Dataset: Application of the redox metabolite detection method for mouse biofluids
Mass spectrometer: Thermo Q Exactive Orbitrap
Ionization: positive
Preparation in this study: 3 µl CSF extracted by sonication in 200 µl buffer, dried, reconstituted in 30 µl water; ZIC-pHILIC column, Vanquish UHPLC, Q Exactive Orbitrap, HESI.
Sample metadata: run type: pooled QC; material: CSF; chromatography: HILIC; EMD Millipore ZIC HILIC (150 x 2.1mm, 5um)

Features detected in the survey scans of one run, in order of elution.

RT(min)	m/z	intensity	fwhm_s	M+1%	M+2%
8.75	495.075	3.0e4	14	-	-
8.75	451.007	2.9e4	48	-	-
8.75	350.038	2.5e4	8	-	-
8.75	139.075	2.4e4	20	-	-
8.75	445.118	2.3e4	9	-	-
8.75	187.096	2.2e4	12	-	-
8.75	332.998	2.1e4	20	-	-
8.75	339.059	2.1e4	6	-	-
8.78	306.029	1.1e5	20	-	-
8.78	236.998	9.6e4	157	-	-
8.78	141.051	6.2e4	47	-	-
8.78	226.097	2.3e4	12	-	-
8.78	203.143	2.3e4	9	-	-
8.78	398.058	1.8e4	8	-	-
8.80	106.086	9.1e4	18	-	-
8.80	572.232	8.5e4	6	-	-
8.80	157.074	8.4e4	15	-	-
8.80	213.048	6.9e4	32	-	-
8.80	107.065	6.7e4	18	-	-
8.80	165.081	6.5e4	9	-	-
8.80	117.076	5.9e4	13	-	-
8.80	385.003	5.6e4	20	-	-
8.80	390.105	5.3e4	18	-	-
8.80	386.146	4.8e4	18	-	-
8.80	176.092	3.1e4	17	-	-
8.80	175.112	2.8e4	51	-	-
8.80	107.070	2.8e4	62	-	-
8.80	403.014	2.7e4	17	-	-
8.80	122.096	2.5e4	8	-	-
8.80	297.068	2.3e4	11	-	-
8.80	124.041	2.2e4	20	-	-
8.80	268.190	1.9e4	20	-	-
8.83	167.092	3.4e4	15	-	-
8.83	177.050	3.4e4	16	-	-
8.83	189.037	3.4e4	17	-	-
8.83	262.165	2.6e4	8	-	-
8.85	395.049	9.3e4	13	-	-
8.85	419.016	5.9e4	8	-	-
8.85	235.969	5.0e4	12	-	-
8.85	355.068	3.4e4	16	-	-
8.85	168.123	3.4e4	78	-	-
8.85	116.107	2.7e4	12	-	-
8.88	571.081	1.0e5	12	-	-
8.88	397.022	1.0e5	9	-	-
8.88	412.999	7.5e4	7	-	-
8.88	418.009	7.0e4	7	-	-
8.88	301.998	5.5e4	6	-	-
8.88	380.972	4.8e4	9	-	-
8.88	236.977	4.5e4	6	-	-
8.88	246.000	3.2e4	12	-	-
8.88	131.086	2.8e4	69	-	-
8.88	759.219	2.7e4	33	-	-
8.88	117.082	2.5e4	9	-	-
8.90	403.044	8.3e4	13	-	-
8.90	414.005	8.0e4	13	-	-
8.90	555.103	5.3e4	10	-	-
8.90	202.068	4.3e4	6	-	-
8.90	572.045	3.3e4	10	-	-
8.90	281.012	3.1e4	13	-	-
8.90	189.123	3.0e4	12	-	-
8.90	402.047	2.8e4	7	-	-
8.93	263.002	8.7e4	15	-	-
8.93	430.108	8.3e4	21	-	-
8.93	405.020	5.0e4	9	-	-
8.93	259.128	4.0e4	9	-	-
8.93	265.085	4.0e4	12	-	-
8.93	174.992	3.6e4	153	-	-
8.93	365.088	2.9e4	7	-	-
8.93	223.092	2.5e4	10	-	-
8.95	255.145	9.7e4	12	-	-
8.95	465.047	6.9e4	10	-	-
8.95	404.012	4.5e4	28	-	-
8.95	286.044	3.6e4	12	-	-
8.95	612.181	3.4e4	251	-	-
8.95	374.031	3.0e4	12	-	-
8.95	74.099	3.0e4	13	-	-
8.98	381.118	8.9e4	16	-	-
8.98	415.059	8.3e4	22	-	-
8.98	132.036	5.3e4	13	-	-
8.98	278.086	5.2e4	13	-	-
8.98	580.044	5.2e4	27	-	-
8.98	291.068	4.6e4	15	-	-
8.98	201.050	4.5e4	12	-	-
8.98	230.095	4.3e4	10	-	-
8.98	170.092	3.3e4	18	-	-
8.98	247.128	2.9e4	6	-	-
8.98	347.077	2.9e4	6	-	-
9.00	166.071	1.1e5	21	-	-
9.00	394.078	7.9e4	15	-	-
9.00	460.019	7.9e4	19	-	-
9.00	389.011	7.1e4	22	-	-
9.00	400.015	6.8e4	19	-	-
9.00	132.070	6.4e4	15	-	-
9.00	354.975	5.3e4	16	-	-
9.00	399.033	4.9e4	19	-	-
9.00	747.118	4.9e4	12	-	-
9.00	462.018	4.8e4	19	-	-
9.00	285.031	4.5e4	15	-	-
9.00	150.027	4.0e4	365	-	-
9.00	401.010	3.3e4	15	-	-
9.00	111.055	3.1e4	62	-	-
9.00	127.075	3.0e4	16	-	-
9.00	180.110	2.3e4	53	-	-
9.03	199.014	1.1e5	12	-	-
9.03	156.029	8.6e4	25	-	-
9.03	278.002	6.2e4	16	-	-
9.03	206.066	5.2e4	22	-	-
9.03	266.086	4.6e4	10	-	-
9.03	97.028	4.0e4	10	-	-
9.03	302.047	3.5e4	15	-	-
9.03	119.045	3.1e4	12	-	-
9.05	323.017	1.1e5	12	36	-
9.05	198.097	8.9e4	36	-	-
9.05	415.026	8.5e4	15	-	-
9.05	475.037	3.7e4	12	-	-
9.05	232.996	3.4e4	15	-	-
9.05	440.030	3.3e4	13	-	-
9.08	406.114	9.7e4	27	-	-
9.08	173.056	9.5e4	28	-	-
9.08	751.064	8.9e4	13	-	-
9.08	380.030	7.8e4	13	-	-
9.08	559.556	6.8e4	10	-	-
9.08	417.041	6.7e4	34	-	-
9.08	735.088	6.3e4	18	-	-
9.08	196.012	5.9e4	15	-	-
9.08	322.076	4.9e4	30	-	-
9.08	219.047	4.1e4	16	-	-
9.08	382.525	3.8e4	22	-	-
9.08	219.061	3.7e4	9	-	-
9.08	324.091	3.5e4	7	-	-
9.08	144.029	3.2e4	10	-	-
9.08	268.084	3.1e4	9	-	-
9.08	223.063	2.8e4	115	-	-
9.10	146.045	1.1e5	25	-	-
9.10	144.065	1.1e5	18	-	-
9.10	742.090	9.7e4	15	-	-
9.10	368.048	9.6e4	10	-	-
9.10	486.071	9.1e4	10	-	-
9.10	288.021	7.1e4	13	-	-
9.10	367.149	6.9e4	12	-	-
9.10	272.043	6.7e4	15	-	-
9.10	314.011	6.4e4	24	-	-
9.10	340.000	6.0e4	9	-	-
9.10	277.997	5.8e4	13	-	-
9.10	275.087	5.5e4	34	-	-
9.10	128.018	5.4e4	18	-	-
9.10	430.064	5.4e4	12	-	-
9.10	128.034	4.8e4	48	-	-
9.10	379.532	4.7e4	9	-	-
9.10	282.063	4.5e4	39	-	-
9.10	432.044	4.3e4	28	-	-
9.10	417.009	4.1e4	13	-	-
9.10	388.048	3.8e4	10	-	-
9.10	276.039	3.7e4	9	-	-
9.10	115.039	3.7e4	10	-	-
9.10	107.070	3.0e4	49	-	-
9.10	279.002	3.0e4	12	-	-
9.10	215.066	2.9e4	7	-	-
9.10	444.331	2.9e4	9	-	-
9.10	138.055	2.9e4	13	-	-
9.10	691.055	2.5e4	10	-	-
9.10	122.096	2.4e4	13	-	-
9.13	364.055	1.1e5	9	54	-
9.13	85.028	1.0e5	18	-	-
9.13	392.021	9.8e4	25	42	-
9.13	516.032	8.8e4	18	-	-
9.13	560.057	8.8e4	13	-	-
9.13	111.008	8.8e4	15	-	-
9.13	258.520	8.2e4	7	-	-
9.13	86.060	7.6e4	58	-	-
9.13	292.972	7.4e4	19	-	-
9.13	467.548	6.3e4	12	-	-
9.13	300.539	5.9e4	15	-	-
9.13	304.113	4.8e4	7	-	-
9.13	499.047	4.7e4	12	-	-
9.13	179.064	3.7e4	18	-	-
9.13	258.045	3.5e4	24	-	-
9.13	101.060	3.5e4	202	-	-
9.15	350.528	7.5e4	12	-	-
9.15	240.035	6.3e4	36	-	-
9.15	324.023	5.8e4	16	-	-
9.15	508.054	5.5e4	15	-	-
9.15	326.095	5.2e4	10	-	-
9.15	278.995	4.6e4	16	-	-
9.15	478.529	4.5e4	16	-	-
9.15	109.101	3.5e4	51	-	-
9.15	124.039	3.4e4	148	-	-
9.15	445.119	3.2e4	21	-	-
9.18	396.027	9.9e4	33	-	-
9.18	226.159	4.6e4	19	-	-
9.20	98.984	6.2e4	329	-	-
9.20	442.538	5.7e4	10	-	-
9.20	474.004	4.7e4	28	-	-
9.20	237.018	3.9e4	30	-	-
9.20	280.162	3.4e4	34	-	-
9.20	217.107	2.9e4	16	-	-
9.23	217.129	1.1e5	15	-	-
9.23	415.042	8.9e4	52	-	-
9.23	112.039	7.5e4	25	-	-
9.23	123.117	5.9e4	13	-	-
9.23	305.268	4.7e4	40	-	-
9.23	174.992	4.3e4	34	-	-
9.23	111.117	4.2e4	16	-	-
9.23	251.046	3.9e4	12	-	-
9.23	117.102	3.5e4	54	-	-
9.23	252.123	2.9e4	31	-	-
9.25	507.126	1.0e5	12	-	-
9.25	133.061	8.9e4	16	-	-
9.25	85.052	6.0e4	12	-	-
9.25	283.059	4.7e4	33	-	-
9.25	482.405	4.5e4	83	-	-
9.25	405.299	4.2e4	13	-	-
9.25	103.955	3.8e4	24	-	-
9.25	390.010	3.7e4	10	-	-
9.25	251.070	3.0e4	12	-	-
9.25	264.090	3.0e4	16	-	-
9.25	75.031	2.3e4	6	-	-
9.25	137.096	2.0e4	15	-	-
9.27	268.103	6.9e4	40	-	-
9.27	169.986	4.6e4	19	-	-
9.30	190.118	5.3e4	15	-	-
9.30	125.096	4.4e4	27	-	-
9.30	366.064	4.2e4	9	-	-
9.30	457.157	3.6e4	18	-	-
9.30	168.123	3.0e4	61	-	-
9.32	581.052	9.8e4	15	-	-
9.32	149.083	9.2e4	18	-	-
9.32	249.108	8.8e4	33	-	-
9.32	297.038	8.4e4	39	-	-
9.32	131.056	8.3e4	7	-	-
9.32	189.123	7.8e4	16	-	-
9.32	345.077	7.4e4	13	-	-
9.32	405.020	6.4e4	19	-	-
9.32	315.127	4.3e4	7	-	-
9.32	331.093	4.1e4	6	-	-
9.32	115.075	4.1e4	10	-	-
9.32	588.023	4.0e4	10	-	-
9.32	116.107	3.9e4	36	-	-
9.32	225.053	3.4e4	12	-	-
9.32	173.165	3.4e4	50	-	-
9.32	226.097	3.3e4	69	-	-
9.32	178.123	3.3e4	48	-	-
9.32	512.415	3.0e4	46	-	-
9.32	610.983	2.8e4	16	-	-
9.32	471.105	2.8e4	49	-	-
9.35	120.044	7.7e4	19	-	-
9.35	173.092	5.0e4	12	-	-
9.35	241.154	4.6e4	56	-	-
9.35	106.086	4.4e4	18	-	-
9.35	261.144	4.3e4	10	-	-
9.35	570.456	3.9e4	48	-	-
9.35	153.091	3.7e4	91	-	-
9.35	232.997	3.6e4	10	-	-
9.35	141.091	3.6e4	67	-	-
9.35	611.012	3.5e4	9	-	-
9.37	367.059	3.6e4	9	-	-
9.37	339.103	3.5e4	22	-	-
9.37	185.117	2.4e4	16	-	-
9.40	418.009	6.9e4	12	-	-
9.40	589.031	5.0e4	10	-	-
9.40	281.012	3.4e4	15	-	-
9.40	380.972	3.3e4	9	-	-
9.40	617.029	2.9e4	8	-	-
9.40	223.063	2.4e4	46	-	-
9.40	535.265	2.4e4	9	-	-
9.40	400.254	2.2e4	13	-	-
9.42	236.977	8.2e4	16	-	-
9.42	476.394	6.4e4	115	-	-
9.42	398.982	5.2e4	12	-	-
9.42	289.079	3.9e4	10	-	-
9.42	100.024	3.6e4	86	-	-
9.42	605.026	3.4e4	8	-	-
9.42	211.169	3.3e4	50	-	-
9.42	220.182	3.0e4	14	-	-
9.42	332.999	2.8e4	38	-	-
9.42	138.055	2.6e4	29	-	-
9.42	460.269	2.3e4	38	-	-
9.42	325.112	2.2e4	12	-	-
9.42	123.080	2.1e4	19	-	-
9.45	256.092	9.8e4	12	-	-
9.45	278.124	4.6e4	23	-	-
9.45	159.149	3.3e4	41	-	-
9.45	472.339	3.2e4	58	-	-
9.45	230.140	2.6e4	35	-	-
9.45	476.321	2.6e4	9	-	-
9.45	464.143	2.3e4	24	-	-
9.45	225.071	1.9e4	8	-	-
9.47	381.079	9.6e4	12	-	-
9.47	183.149	6.6e4	20	-	-
9.47	167.154	5.3e4	40	-	-
9.47	394.352	4.1e4	58	-	-
9.47	75.093	3.3e4	42	-	-
9.47	428.994	3.0e4	23	-	-
9.47	153.127	2.9e4	37	-	-
9.47	434.003	2.9e4	6	-	-
9.47	145.049	2.6e4	12	-	-
9.47	627.007	2.6e4	8	-	-
9.47	117.139	2.4e4	23	-	-
9.47	332.005	2.4e4	14	-	-
9.47	219.097	2.1e4	15	-	-
9.47	213.185	1.8e4	17	-	-
9.50	435.011	8.7e4	18	-	-
9.50	312.167	3.6e4	72	-	-
9.50	126.055	3.0e4	49	-	-
9.50	400.305	2.5e4	18	-	-
9.50	175.112	2.5e4	30	-	-
9.50	79.021	2.2e4	9	-	-
9.50	188.129	2.2e4	11	-	-
9.50	413.017	2.0e4	14	-	-
9.50	127.039	2.0e4	15	-	-
9.52	72.081	3.0e4	50	-	-
9.52	159.157	2.6e4	23	-	-
9.52	183.101	2.4e4	41	-	-
9.52	324.976	2.2e4	11	-	-
9.55	384.114	8.8e4	14	-	-
9.55	213.048	7.3e4	18	-	-
9.55	437.345	4.1e4	35	-	-
9.55	277.994	3.9e4	20	-	-
9.55	380.336	2.5e4	41	-	-
9.57	445.977	9.8e4	12	-	-
9.57	208.118	4.9e4	9	-	-
9.57	708.487	3.2e4	32	-	-
9.57	261.121	3.1e4	37	-	-
9.57	190.050	3.1e4	12	-	-
9.57	244.190	2.8e4	26	-	-
9.57	308.279	2.4e4	24	-	-
9.57	362.210	2.4e4	15	-	-
9.57	340.267	2.3e4	12	-	-
9.57	87.044	2.1e4	8	-	-
9.57	220.133	2.0e4	9	-	-
9.57	158.118	1.9e4	34	-	-
9.60	118.086	3.8e4	41	-	-
9.60	115.075	2.5e4	26	-	-
9.60	239.128	2.4e4	30	-	-
9.60	309.226	2.2e4	12	-	-
9.60	177.112	2.2e4	9	-	-
9.60	210.087	2.1e4	11	-	-
9.60	156.102	1.9e4	30	-	-
9.62	242.985	5.5e4	20	-	-
9.62	202.068	3.7e4	15	-	-
9.62	280.027	3.7e4	17	-	-
9.62	166.107	3.0e4	48	-	-
9.62	520.435	2.9e4	44	-	-
9.62	220.177	2.6e4	28	-	-
9.62	198.112	2.5e4	41	-	-
9.62	193.159	2.5e4	8	-	-
9.62	154.050	2.1e4	31	-	-
9.62	110.071	2.0e4	8	-	-
9.62	242.076	2.0e4	6	-	-
9.65	221.110	6.4e4	17	-	-
9.65	74.098	4.5e4	33	-	-
9.65	198.038	4.3e4	15	-	-
9.65	150.112	4.1e4	47	-	-
9.65	247.092	4.1e4	6	-	-
9.65	115.123	3.7e4	23	-	-
9.65	148.025	3.5e4	146	-	-
9.65	318.079	3.5e4	36	-	-
9.65	131.118	3.4e4	51	-	-
9.65	225.196	3.4e4	41	-	-
9.65	557.246	3.2e4	30	-	-
9.65	170.165	2.8e4	35	-	-
9.65	445.120	2.4e4	36	-	-
9.65	229.043	2.4e4	14	-	-
9.65	126.066	2.3e4	21	-	-
9.65	408.367	2.0e4	12	-	-
9.65	237.169	2.0e4	41	-	-
9.65	277.179	2.0e4	23	-	-
9.67	249.095	6.4e4	15	-	-
9.67	263.073	6.4e4	21	-	-
9.67	185.092	6.3e4	24	-	-
9.67	250.050	5.6e4	24	-	-
9.67	231.097	5.3e4	20	-	-
9.67	230.006	4.8e4	17	-	-
9.67	203.223	4.7e4	27	-	-
9.67	435.300	4.5e4	35	-	-
9.67	416.373	4.4e4	92	-	-
9.67	240.096	4.3e4	31	-	-
9.67	521.381	4.0e4	23	-	-
9.67	145.170	3.8e4	42	-	-
9.67	200.164	3.5e4	44	-	-
9.67	266.123	3.5e4	18	-	-
9.67	88.039	3.1e4	15	-	-
9.67	493.349	2.9e4	27	-	-
9.67	89.055	2.6e4	12	-	-
9.67	614.482	2.5e4	35	-	-
9.67	114.066	2.5e4	14	-	-
9.67	239.102	2.3e4	12	-	-
9.67	79.043	2.3e4	9	-	-
9.67	556.441	2.2e4	18	-	-
9.67	251.070	2.1e4	9	-	-
9.67	186.160	2.0e4	11	-	-
9.67	425.287	2.0e4	12	-	-
9.67	191.128	1.9e4	12	-	-
9.70	110.057	9.3e4	17	-	-
9.70	150.014	5.7e4	15	-	-
9.70	448.290	5.2e4	35	-	-
9.70	350.071	3.6e4	30	-	-
9.70	248.016	2.9e4	27	-	-
9.70	243.965	2.1e4	12	-	-
9.70	180.102	2.1e4	17	-	-
